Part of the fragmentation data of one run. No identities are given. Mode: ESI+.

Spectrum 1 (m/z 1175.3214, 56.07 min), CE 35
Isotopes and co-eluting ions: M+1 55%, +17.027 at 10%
{529.062, 29.4}, {846.274, 37.7}, {894.066, 100.0}, {928.546, 81.3}

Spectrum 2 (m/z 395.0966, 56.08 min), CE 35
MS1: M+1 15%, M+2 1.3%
{119.045, 4.5}, {146.970, 100.0}, {165.029, 6.2}, {231.083, 6.7}, {291.190, 12.6}, {377.205, 14.1}

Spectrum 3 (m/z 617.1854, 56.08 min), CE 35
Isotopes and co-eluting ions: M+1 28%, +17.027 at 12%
{315.131, 13.5}, {367.146, 30.8}, {389.824, 16.1}, {393.003, 14.0}, {434.812, 46.1}, {452.526, 36.3}, {453.148, 95.1}, {470.808, 11.8}
{525.248, 14.8}, {573.292, 17.2}, {580.256, 27.0}, {589.830, 23.2}, {598.107, 20.4}, {599.253, 100.0}

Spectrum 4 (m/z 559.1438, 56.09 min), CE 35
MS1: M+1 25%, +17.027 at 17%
{213.205, 50.6}, {220.891, 18.6}, {232.110, 31.2}, {377.163, 16.9}, {389.150, 53.2}, {394.378, 54.9}, {401.474, 32.2}, {415.368, 12.2}
{471.252, 47.8}, {524.392, 46.8}, {531.674, 12.2}, {539.839, 26.1}, {541.430, 100.0}, {543.750, 42.9}

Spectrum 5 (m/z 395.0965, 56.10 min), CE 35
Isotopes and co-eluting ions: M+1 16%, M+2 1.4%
{146.959, 100.0}, {164.955, 4.3}, {231.022, 7.8}, {291.089, 12.1}, {377.056, 11.8}

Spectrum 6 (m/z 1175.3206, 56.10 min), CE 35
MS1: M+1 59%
{617.025, 66.9}, {760.867, 100.0}, {845.067, 35.5}, {860.139, 80.4}, {1009.979, 73.0}, {1013.450, 28.2}, {1129.987, 29.2}

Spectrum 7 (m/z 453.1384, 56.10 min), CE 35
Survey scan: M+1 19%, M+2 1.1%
{147.001, 100.0}, {164.961, 8.3}, {187.045, 4.0}, {231.122, 4.5}, {255.050, 4.4}, {271.117, 6.2}, {291.095, 77.0}, {309.030, 20.7}
{351.196, 7.2}, {434.984, 15.5}

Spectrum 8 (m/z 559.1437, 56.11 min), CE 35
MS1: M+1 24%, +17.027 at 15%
{330.206, 13.9}, {419.511, 13.1}, {429.659, 24.4}, {430.482, 20.7}, {448.262, 29.5}, {485.287, 19.1}, {497.551, 34.3}, {515.525, 40.0}
{516.471, 33.5}, {522.193, 18.3}, {531.648, 16.3}, {540.337, 42.4}, {541.378, 100.0}, {542.342, 32.1}

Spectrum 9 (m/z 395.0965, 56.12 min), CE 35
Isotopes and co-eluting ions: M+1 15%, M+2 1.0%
{119.051, 4.2}, {146.972, 100.0}, {164.958, 5.4}, {231.115, 8.2}, {291.144, 12.8}, {377.141, 12.3}

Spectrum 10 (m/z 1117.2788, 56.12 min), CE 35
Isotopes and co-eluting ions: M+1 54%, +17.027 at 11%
{484.081, 47.2}, {555.441, 63.6}, {598.969, 76.1}, {599.775, 35.3}, {712.200, 89.1}, {770.605, 100.0}, {958.057, 18.8}, {1053.158, 58.7}

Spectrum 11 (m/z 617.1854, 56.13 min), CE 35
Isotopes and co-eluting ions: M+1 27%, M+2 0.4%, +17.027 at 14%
{263.312, 10.3}, {348.059, 13.2}, {349.054, 23.5}, {367.183, 14.0}, {421.466, 11.6}, {435.088, 5.1}, {452.428, 18.0}, {453.091, 100.0}
{473.175, 5.9}, {581.381, 5.1}, {584.332, 5.3}, {596.321, 6.4}, {598.802, 23.2}, {599.870, 20.2}

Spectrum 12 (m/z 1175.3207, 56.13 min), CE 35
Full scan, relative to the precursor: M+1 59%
{441.105, 40.1}, {449.801, 61.6}, {515.341, 83.3}, {615.308, 23.5}, {640.854, 21.3}, {681.957, 22.4}, {876.234, 45.8}, {1011.493, 100.0}

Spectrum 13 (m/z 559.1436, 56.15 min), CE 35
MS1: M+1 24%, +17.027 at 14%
{395.054, 46.3}, {461.175, 60.8}, {470.168, 62.0}, {486.783, 45.5}, {516.412, 100.0}, {522.212, 26.2}, {540.792, 88.7}, {541.534, 99.2}

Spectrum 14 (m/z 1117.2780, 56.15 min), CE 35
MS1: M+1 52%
{585.043, 36.0}, {617.368, 70.8}, {1006.902, 25.2}, {1008.020, 8.7}, {1073.633, 100.0}

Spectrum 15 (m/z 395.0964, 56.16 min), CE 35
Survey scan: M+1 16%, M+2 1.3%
{119.030, 4.7}, {146.941, 100.0}, {165.045, 4.6}, {231.005, 7.8}, {291.083, 11.7}, {377.202, 13.3}

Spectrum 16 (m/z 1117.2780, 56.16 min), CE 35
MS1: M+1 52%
{449.182, 36.3}, {457.109, 13.0}, {492.006, 77.3}, {617.390, 100.0}, {618.547, 42.4}, {1011.887, 18.0}, {1027.833, 26.7}, {1073.456, 16.0}

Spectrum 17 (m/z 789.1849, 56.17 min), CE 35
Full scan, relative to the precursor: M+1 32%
{231.089, 15.2}, {255.171, 16.2}, {273.163, 10.0}, {321.009, 8.6}, {377.081, 21.6}, {395.109, 100.0}, {425.052, 11.3}, {541.177, 20.3}
{607.138, 13.3}, {625.213, 15.9}, {685.367, 22.1}, {727.216, 28.9}, {753.112, 60.7}, {771.244, 32.7}

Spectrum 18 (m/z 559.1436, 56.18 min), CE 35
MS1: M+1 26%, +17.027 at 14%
{167.157, 90.2}, {395.068, 36.0}, {500.453, 91.0}, {515.553, 100.0}, {517.005, 80.6}, {523.142, 28.5}

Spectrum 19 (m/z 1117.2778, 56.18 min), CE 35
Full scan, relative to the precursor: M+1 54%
{724.954, 48.3}, {1072.466, 100.0}

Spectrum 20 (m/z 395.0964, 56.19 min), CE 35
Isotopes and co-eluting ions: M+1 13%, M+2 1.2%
{118.973, 4.5}, {146.951, 100.0}, {165.053, 5.9}, {231.083, 8.1}, {291.127, 12.0}, {377.143, 12.1}

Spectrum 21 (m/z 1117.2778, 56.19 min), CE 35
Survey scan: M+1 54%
{449.702, 23.7}, {598.931, 23.0}, {617.323, 57.4}, {618.387, 100.0}

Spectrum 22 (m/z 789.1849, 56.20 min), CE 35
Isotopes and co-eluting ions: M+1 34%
{231.083, 12.6}, {255.138, 6.3}, {273.172, 5.0}, {377.176, 14.4}, {395.099, 100.0}, {425.096, 12.5}, {541.119, 14.6}, {607.163, 18.3}
{625.249, 11.4}, {685.258, 15.8}, {727.251, 22.3}, {753.207, 67.7}, {770.546, 5.8}, {771.215, 24.7}

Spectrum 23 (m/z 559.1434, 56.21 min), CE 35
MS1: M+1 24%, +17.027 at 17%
{272.996, 10.8}, {335.314, 18.3}, {359.182, 59.2}, {376.331, 37.8}, {378.318, 44.8}, {394.901, 7.9}, {461.503, 10.8}, {515.476, 43.6}
{531.560, 100.0}, {541.237, 13.6}

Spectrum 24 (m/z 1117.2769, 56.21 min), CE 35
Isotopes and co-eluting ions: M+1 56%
{707.011, 100.0}

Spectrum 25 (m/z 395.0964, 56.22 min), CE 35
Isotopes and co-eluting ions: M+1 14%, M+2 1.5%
{119.064, 4.9}, {146.940, 100.0}, {164.970, 4.7}, {231.095, 8.2}, {291.083, 11.2}, {377.142, 13.7}

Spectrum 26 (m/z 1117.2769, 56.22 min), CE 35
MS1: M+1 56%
{617.383, 27.6}, {618.217, 12.8}, {732.911, 21.4}, {815.504, 36.4}, {834.023, 26.5}, {955.658, 100.0}, {1072.362, 32.8}

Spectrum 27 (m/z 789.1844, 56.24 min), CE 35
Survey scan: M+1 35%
{231.071, 15.6}, {255.108, 14.7}, {377.108, 15.6}, {395.097, 100.0}, {425.165, 16.6}, {541.022, 15.4}, {607.252, 18.8}, {625.108, 12.2}
{685.355, 20.0}, {727.189, 35.4}, {752.756, 13.1}, {753.376, 56.0}, {770.713, 10.8}, {771.315, 30.1}

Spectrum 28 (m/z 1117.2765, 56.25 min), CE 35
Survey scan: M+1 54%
{833.528, 100.0}

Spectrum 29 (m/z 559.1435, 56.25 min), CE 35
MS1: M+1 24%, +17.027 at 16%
{273.083, 27.7}, {345.162, 43.4}, {407.472, 14.4}, {424.187, 46.7}, {455.453, 45.0}, {513.385, 92.9}, {515.615, 6.2}, {523.716, 19.6}
{540.229, 53.0}, {541.291, 100.0}, {544.101, 32.9}

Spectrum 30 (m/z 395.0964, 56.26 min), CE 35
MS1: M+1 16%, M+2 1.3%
{119.015, 5.5}, {146.962, 100.0}, {165.046, 5.1}, {231.033, 7.6}, {291.129, 13.8}, {377.161, 11.3}

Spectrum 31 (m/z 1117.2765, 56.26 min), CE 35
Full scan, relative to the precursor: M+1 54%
{389.026, 19.5}, {441.248, 12.9}, {491.449, 17.4}, {617.432, 100.0}, {618.178, 15.3}, {659.286, 42.5}, {793.413, 29.3}, {1074.733, 25.6}

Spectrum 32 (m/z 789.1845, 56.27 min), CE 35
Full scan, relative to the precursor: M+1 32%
{231.122, 9.7}, {255.019, 7.3}, {273.111, 8.4}, {291.079, 7.0}, {376.852, 10.3}, {395.229, 100.0}, {425.193, 9.5}, {541.195, 17.8}
{607.098, 24.1}, {625.107, 15.5}, {685.281, 15.5}, {727.199, 29.1}, {753.126, 65.5}, {771.053, 38.0}

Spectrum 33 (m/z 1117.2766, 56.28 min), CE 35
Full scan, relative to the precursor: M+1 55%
{599.195, 56.4}, {617.485, 100.0}

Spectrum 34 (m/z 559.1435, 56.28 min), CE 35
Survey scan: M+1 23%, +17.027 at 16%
{186.133, 38.5}, {254.974, 100.0}, {296.728, 66.2}, {299.245, 19.7}, {339.243, 27.4}, {513.735, 56.3}, {515.257, 77.7}, {523.510, 39.4}

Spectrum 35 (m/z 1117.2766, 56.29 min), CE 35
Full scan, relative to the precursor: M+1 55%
{376.835, 20.8}, {600.232, 24.0}, {617.305, 10.4}, {773.028, 12.3}, {843.569, 21.0}, {886.427, 30.7}, {1043.157, 100.0}, {1074.798, 32.9}

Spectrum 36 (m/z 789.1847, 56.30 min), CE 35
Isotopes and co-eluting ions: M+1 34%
{231.135, 14.3}, {255.160, 13.6}, {359.114, 8.9}, {377.065, 15.0}, {395.105, 100.0}, {425.192, 14.8}, {541.102, 14.6}, {607.220, 20.3}
{625.265, 21.4}, {685.202, 19.9}, {727.198, 32.9}, {753.203, 67.7}, {770.608, 10.7}, {771.298, 25.8}

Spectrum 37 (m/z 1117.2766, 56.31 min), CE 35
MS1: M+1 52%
{617.232, 100.0}, {629.625, 17.4}, {956.799, 92.9}, {998.690, 9.7}, {1031.147, 70.6}

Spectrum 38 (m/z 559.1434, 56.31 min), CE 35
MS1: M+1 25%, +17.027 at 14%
{165.067, 4.2}, {344.020, 10.0}, {353.348, 4.1}, {359.120, 10.6}, {377.065, 24.5}, {395.208, 89.3}, {455.318, 16.2}, {513.193, 8.7}
{523.267, 19.9}, {531.326, 12.2}, {541.175, 100.0}, {542.605, 6.0}

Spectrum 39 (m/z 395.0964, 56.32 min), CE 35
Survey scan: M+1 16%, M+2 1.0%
{118.993, 4.5}, {147.049, 100.0}, {164.957, 4.3}, {231.085, 7.9}, {291.134, 11.7}, {377.211, 13.2}

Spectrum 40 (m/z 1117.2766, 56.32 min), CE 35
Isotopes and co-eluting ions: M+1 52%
{312.405, 63.3}, {559.295, 100.0}, {1074.566, 92.6}, {1101.381, 65.4}

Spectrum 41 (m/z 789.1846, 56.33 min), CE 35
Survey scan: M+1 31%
{230.997, 9.8}, {255.099, 10.3}, {273.193, 6.9}, {377.082, 17.6}, {395.209, 100.0}, {425.091, 8.8}, {541.094, 19.2}, {607.179, 25.6}
{625.276, 15.2}, {685.321, 19.0}, {703.039, 10.8}, {727.256, 34.5}, {753.104, 55.7}, {771.223, 24.9}

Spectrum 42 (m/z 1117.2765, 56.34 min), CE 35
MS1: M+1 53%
{1117.052, 100.0}

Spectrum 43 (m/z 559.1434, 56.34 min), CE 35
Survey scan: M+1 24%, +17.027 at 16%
{311.204, 100.0}, {347.156, 42.6}, {362.310, 49.9}, {363.878, 44.0}, {401.967, 97.1}, {455.190, 20.6}, {490.080, 58.2}, {531.446, 32.4}
{540.956, 42.9}

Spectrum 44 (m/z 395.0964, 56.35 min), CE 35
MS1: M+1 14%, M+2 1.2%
{119.021, 4.5}, {146.960, 100.0}, {165.044, 5.2}, {231.151, 7.3}, {291.159, 11.1}, {377.246, 13.1}

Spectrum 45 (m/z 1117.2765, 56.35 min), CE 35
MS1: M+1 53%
{585.383, 18.7}, {599.630, 50.8}, {617.087, 24.9}, {618.438, 100.0}, {791.323, 30.9}

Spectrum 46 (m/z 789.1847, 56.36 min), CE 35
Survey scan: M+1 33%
{231.174, 11.9}, {255.204, 12.6}, {273.066, 7.6}, {377.188, 21.4}, {395.153, 100.0}, {425.153, 13.8}, {541.067, 16.9}, {607.169, 24.1}
{625.251, 14.0}, {685.286, 21.7}, {703.233, 11.5}, {727.223, 36.8}, {753.283, 72.0}, {771.117, 33.1}

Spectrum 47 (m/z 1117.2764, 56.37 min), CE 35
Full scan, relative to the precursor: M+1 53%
{617.367, 100.0}

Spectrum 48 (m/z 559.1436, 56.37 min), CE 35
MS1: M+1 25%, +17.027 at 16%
{191.025, 7.0}, {250.308, 9.5}, {255.027, 11.1}, {293.214, 8.5}, {324.963, 14.8}, {376.776, 11.7}, {395.113, 24.7}, {437.257, 11.7}
{447.358, 10.5}, {452.693, 10.5}, {485.152, 25.8}, {499.139, 8.3}, {541.051, 100.0}, {541.954, 30.7}

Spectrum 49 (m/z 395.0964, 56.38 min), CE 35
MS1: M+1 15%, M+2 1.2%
{119.013, 4.0}, {146.952, 100.0}, {165.016, 4.6}, {231.039, 8.1}, {291.099, 14.0}, {377.150, 13.1}

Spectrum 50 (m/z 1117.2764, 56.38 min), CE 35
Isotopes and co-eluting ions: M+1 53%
{379.355, 98.1}, {617.228, 42.2}, {937.517, 100.0}, {941.271, 93.0}, {1099.586, 64.4}

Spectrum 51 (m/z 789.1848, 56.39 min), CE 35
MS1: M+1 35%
{231.014, 11.3}, {255.124, 17.7}, {377.303, 9.5}, {395.117, 100.0}, {425.016, 11.1}, {541.168, 18.1}, {607.213, 20.7}, {624.714, 7.4}
{625.381, 10.5}, {685.313, 20.8}, {703.205, 7.8}, {727.276, 35.5}, {753.148, 75.1}, {771.049, 32.3}

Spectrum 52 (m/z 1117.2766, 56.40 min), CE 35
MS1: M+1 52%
{449.030, 11.1}, {617.202, 100.0}

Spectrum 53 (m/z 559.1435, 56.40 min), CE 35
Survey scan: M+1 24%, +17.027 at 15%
{276.094, 63.3}, {315.241, 35.0}, {395.311, 40.1}, {455.159, 100.0}, {485.142, 40.2}, {498.259, 54.8}, {499.159, 43.6}, {515.350, 47.8}
{541.051, 57.6}

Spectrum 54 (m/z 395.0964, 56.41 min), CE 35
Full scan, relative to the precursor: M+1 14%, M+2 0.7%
{119.054, 4.4}, {146.949, 100.0}, {165.091, 6.0}, {231.055, 7.3}, {291.090, 13.8}, {377.242, 14.0}

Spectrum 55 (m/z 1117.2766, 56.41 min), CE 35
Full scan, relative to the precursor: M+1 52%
{571.397, 20.2}, {753.732, 14.7}, {865.860, 100.0}, {952.870, 52.0}

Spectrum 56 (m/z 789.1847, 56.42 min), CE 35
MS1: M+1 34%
{231.153, 13.2}, {255.187, 7.5}, {377.153, 10.7}, {395.193, 100.0}, {425.141, 17.7}, {541.075, 18.2}, {607.219, 26.1}, {625.113, 11.7}
{685.325, 16.2}, {703.073, 6.6}, {727.268, 26.8}, {752.745, 6.9}, {753.348, 44.2}, {771.123, 31.9}

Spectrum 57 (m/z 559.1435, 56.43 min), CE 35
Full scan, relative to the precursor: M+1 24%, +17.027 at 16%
{310.970, 6.6}, {339.352, 41.1}, {395.199, 28.0}, {444.272, 99.8}, {460.762, 79.1}, {473.110, 39.4}, {497.060, 18.8}, {516.992, 42.8}
{540.029, 30.6}, {540.995, 100.0}

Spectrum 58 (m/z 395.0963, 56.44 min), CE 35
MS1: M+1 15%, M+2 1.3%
{119.047, 4.2}, {146.959, 100.0}, {165.040, 5.1}, {231.130, 7.8}, {291.191, 11.9}, {377.176, 9.8}

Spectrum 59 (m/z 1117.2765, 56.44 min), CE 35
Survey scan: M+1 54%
{617.508, 60.9}, {618.220, 100.0}

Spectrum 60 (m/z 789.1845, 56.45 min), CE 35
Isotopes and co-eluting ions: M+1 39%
{231.144, 12.0}, {255.055, 15.6}, {359.123, 7.0}, {377.113, 23.6}, {395.141, 100.0}, {425.165, 16.5}, {541.206, 16.4}, {607.224, 18.2}
{625.288, 18.0}, {685.190, 17.4}, {703.231, 11.3}, {727.210, 31.2}, {753.275, 63.0}, {771.102, 35.9}

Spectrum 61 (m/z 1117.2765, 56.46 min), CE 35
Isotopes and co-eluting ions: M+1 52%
{617.438, 100.0}, {833.669, 92.8}

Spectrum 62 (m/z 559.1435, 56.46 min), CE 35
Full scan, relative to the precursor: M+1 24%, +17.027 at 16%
{180.046, 65.9}, {290.956, 16.1}, {365.359, 17.2}, {398.474, 20.4}, {478.401, 100.0}, {497.978, 19.1}, {502.340, 33.5}, {513.064, 6.4}
{522.161, 17.5}, {527.321, 8.6}, {541.216, 15.0}, {545.401, 20.6}

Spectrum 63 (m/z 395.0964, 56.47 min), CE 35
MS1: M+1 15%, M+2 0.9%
{146.961, 100.0}, {165.044, 6.9}, {231.115, 9.7}, {291.119, 9.9}, {377.198, 12.0}

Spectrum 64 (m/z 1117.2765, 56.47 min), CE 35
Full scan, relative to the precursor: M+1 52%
{835.626, 33.8}, {967.824, 20.5}, {1074.547, 43.6}, {1085.411, 81.7}, {1100.412, 100.0}

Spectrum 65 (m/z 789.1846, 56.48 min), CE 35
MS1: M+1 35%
{231.077, 9.8}, {255.034, 8.2}, {273.211, 7.6}, {359.031, 7.2}, {377.219, 10.8}, {395.161, 100.0}, {425.172, 17.1}, {541.179, 13.8}
{607.206, 17.3}, {625.285, 13.0}, {685.339, 20.0}, {727.268, 40.1}, {753.210, 62.3}, {771.234, 36.2}

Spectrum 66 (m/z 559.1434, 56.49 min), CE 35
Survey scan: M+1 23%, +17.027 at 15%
{239.109, 17.9}, {310.211, 22.0}, {336.193, 17.0}, {376.874, 27.9}, {470.525, 10.6}, {486.172, 20.7}, {497.386, 15.2}, {517.119, 21.2}
{522.279, 22.1}, {540.239, 8.8}, {541.259, 100.0}

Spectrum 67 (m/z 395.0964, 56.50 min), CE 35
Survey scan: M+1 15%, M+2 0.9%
{146.962, 100.0}, {164.955, 5.7}, {231.107, 7.6}, {291.161, 13.7}, {377.132, 12.2}

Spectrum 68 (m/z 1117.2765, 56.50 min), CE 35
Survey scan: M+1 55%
{586.326, 48.2}, {618.593, 15.6}, {988.866, 100.0}, {1073.248, 30.1}, {1098.877, 83.6}

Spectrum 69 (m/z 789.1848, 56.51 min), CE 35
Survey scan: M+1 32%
{231.167, 12.6}, {255.054, 11.5}, {339.117, 6.7}, {377.030, 12.2}, {395.217, 100.0}, {425.104, 21.6}, {541.127, 23.6}, {607.075, 19.8}
{625.172, 20.2}, {685.299, 26.0}, {703.122, 5.2}, {727.137, 32.8}, {753.249, 75.6}, {771.074, 38.3}

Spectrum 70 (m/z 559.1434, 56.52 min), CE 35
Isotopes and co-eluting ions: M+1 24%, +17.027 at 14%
{178.832, 5.5}, {353.047, 5.0}, {359.328, 12.9}, {376.982, 15.4}, {395.083, 48.1}, {395.799, 4.6}, {399.007, 5.7}, {455.292, 35.3}
{466.936, 8.0}, {513.393, 14.1}, {515.176, 5.3}, {523.416, 17.1}, {540.199, 21.9}, {541.326, 100.0}

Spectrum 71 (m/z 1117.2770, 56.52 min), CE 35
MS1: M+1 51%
{826.232, 21.9}, {1098.875, 100.0}

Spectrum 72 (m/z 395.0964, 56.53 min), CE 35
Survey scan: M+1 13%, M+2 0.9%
{119.046, 4.0}, {146.953, 100.0}, {164.940, 4.7}, {231.093, 7.6}, {291.171, 11.6}, {377.213, 13.0}

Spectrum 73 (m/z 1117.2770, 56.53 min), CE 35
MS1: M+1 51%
{447.211, 13.6}, {572.441, 43.9}, {617.345, 100.0}, {777.143, 61.7}, {1073.508, 64.8}

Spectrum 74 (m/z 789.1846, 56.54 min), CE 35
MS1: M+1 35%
{231.048, 8.4}, {255.096, 11.5}, {273.119, 9.4}, {377.038, 17.5}, {395.118, 100.0}, {425.079, 15.6}, {541.110, 20.6}, {607.122, 23.2}
{625.348, 13.5}, {685.276, 26.3}, {703.334, 8.1}, {727.108, 34.5}, {753.114, 75.4}, {771.084, 39.1}

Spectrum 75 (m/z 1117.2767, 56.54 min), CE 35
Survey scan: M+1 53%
{571.284, 31.9}, {964.566, 48.4}, {1098.452, 100.0}

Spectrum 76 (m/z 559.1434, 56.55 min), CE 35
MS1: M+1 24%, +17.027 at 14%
{272.859, 21.3}, {279.947, 32.3}, {311.173, 100.0}, {358.341, 60.4}, {397.256, 23.0}, {407.401, 54.7}, {541.678, 41.4}, {550.856, 61.5}

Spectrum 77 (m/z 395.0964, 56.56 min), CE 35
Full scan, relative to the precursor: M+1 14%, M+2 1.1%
{118.967, 4.2}, {146.932, 100.0}, {164.986, 5.3}, {231.035, 6.3}, {291.180, 12.0}, {377.124, 11.6}

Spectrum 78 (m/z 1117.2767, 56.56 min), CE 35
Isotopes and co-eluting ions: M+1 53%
{432.140, 54.9}, {543.549, 50.3}, {544.221, 80.0}, {555.398, 17.9}, {599.281, 67.4}, {617.576, 100.0}, {676.620, 65.1}

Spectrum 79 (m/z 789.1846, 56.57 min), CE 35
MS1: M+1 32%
{231.104, 9.8}, {255.043, 8.1}, {339.075, 7.0}, {377.183, 11.1}, {395.178, 100.0}, {425.204, 13.5}, {541.071, 14.2}, {607.042, 23.4}
{625.132, 13.0}, {685.312, 21.3}, {703.080, 6.0}, {727.118, 31.6}, {753.281, 52.9}, {771.105, 36.3}

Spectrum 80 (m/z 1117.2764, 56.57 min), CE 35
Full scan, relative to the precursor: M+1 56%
{377.364, 33.2}, {490.383, 32.8}, {546.575, 53.5}, {585.588, 100.0}, {617.308, 34.5}, {867.346, 92.4}

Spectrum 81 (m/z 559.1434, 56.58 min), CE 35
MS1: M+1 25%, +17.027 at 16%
{291.194, 11.7}, {391.436, 11.7}, {433.257, 10.7}, {509.353, 19.0}, {517.395, 10.2}, {520.326, 13.2}, {530.430, 30.2}, {540.196, 17.8}
{541.477, 100.0}

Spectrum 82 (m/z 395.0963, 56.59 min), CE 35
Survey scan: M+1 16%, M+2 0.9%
{119.002, 4.3}, {146.981, 100.0}, {165.079, 4.5}, {231.096, 6.7}, {291.184, 11.8}, {377.210, 10.0}

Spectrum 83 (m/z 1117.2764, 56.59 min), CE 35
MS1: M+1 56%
{493.246, 66.6}, {617.767, 100.0}, {618.499, 40.1}, {699.495, 28.2}, {773.961, 16.6}, {1014.441, 25.5}, {1044.586, 67.6}, {1086.710, 24.7}

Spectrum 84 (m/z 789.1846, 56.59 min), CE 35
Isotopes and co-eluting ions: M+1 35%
{231.146, 12.2}, {255.022, 13.0}, {339.056, 10.1}, {377.119, 18.7}, {395.108, 100.0}, {425.007, 21.7}, {541.104, 18.9}, {607.150, 23.8}
{625.136, 16.5}, {685.291, 22.2}, {727.211, 39.0}, {753.110, 73.6}, {770.576, 8.0}, {771.288, 43.0}

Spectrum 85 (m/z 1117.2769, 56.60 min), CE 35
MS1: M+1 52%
{496.017, 46.7}, {526.321, 43.8}, {571.381, 58.0}, {617.215, 58.2}, {878.579, 72.8}, {1000.991, 100.0}

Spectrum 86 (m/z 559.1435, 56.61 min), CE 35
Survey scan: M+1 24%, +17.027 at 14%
{192.907, 88.5}, {375.266, 41.0}, {434.007, 41.8}, {439.131, 42.8}, {457.524, 66.4}, {522.571, 35.3}, {553.516, 100.0}

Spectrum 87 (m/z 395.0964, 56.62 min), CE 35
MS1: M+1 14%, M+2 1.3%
{119.019, 4.9}, {146.964, 100.0}, {164.932, 5.0}, {231.115, 6.6}, {291.166, 11.9}, {377.140, 11.7}

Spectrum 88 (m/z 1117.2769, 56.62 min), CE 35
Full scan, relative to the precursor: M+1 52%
{448.372, 13.2}, {515.457, 25.6}, {585.120, 18.2}, {599.373, 51.0}, {617.360, 36.3}, {618.278, 100.0}, {805.796, 27.9}, {835.438, 18.2}
{981.837, 27.8}, {984.633, 16.8}, {1079.440, 82.1}

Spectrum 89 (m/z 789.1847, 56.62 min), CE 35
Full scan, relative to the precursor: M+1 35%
{231.153, 13.5}, {255.101, 8.8}, {273.093, 9.5}, {377.168, 15.9}, {395.183, 100.0}, {425.127, 17.5}, {541.194, 21.7}, {607.165, 34.0}
{625.250, 15.8}, {685.316, 24.8}, {727.250, 41.9}, {753.253, 74.2}, {770.767, 14.1}, {771.386, 27.1}

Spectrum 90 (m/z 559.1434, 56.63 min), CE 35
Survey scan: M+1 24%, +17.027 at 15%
{161.017, 31.6}, {187.093, 28.9}, {276.709, 20.9}, {319.205, 19.5}, {364.936, 17.8}, {398.438, 39.3}, {428.929, 47.1}, {430.229, 27.6}
{459.818, 32.8}, {513.339, 92.2}, {516.397, 100.0}, {532.328, 28.9}, {541.262, 82.4}

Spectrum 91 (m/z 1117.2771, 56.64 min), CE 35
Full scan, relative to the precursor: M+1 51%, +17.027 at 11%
{379.252, 5.8}, {430.879, 7.6}, {527.368, 19.7}, {571.387, 17.5}, {599.495, 41.6}, {617.266, 100.0}, {985.625, 9.6}, {1099.341, 6.3}

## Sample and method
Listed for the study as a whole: Petroselinum crispum, blank sample
Mass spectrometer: LTQ-FT (Thermo Fisher Scientific)
Sample: cultivar: Paramount; treatment: cultivation shelf grown, 34S labeled; organism: Petroselinum crispum
Dataset: LC-MS analysis of parsley
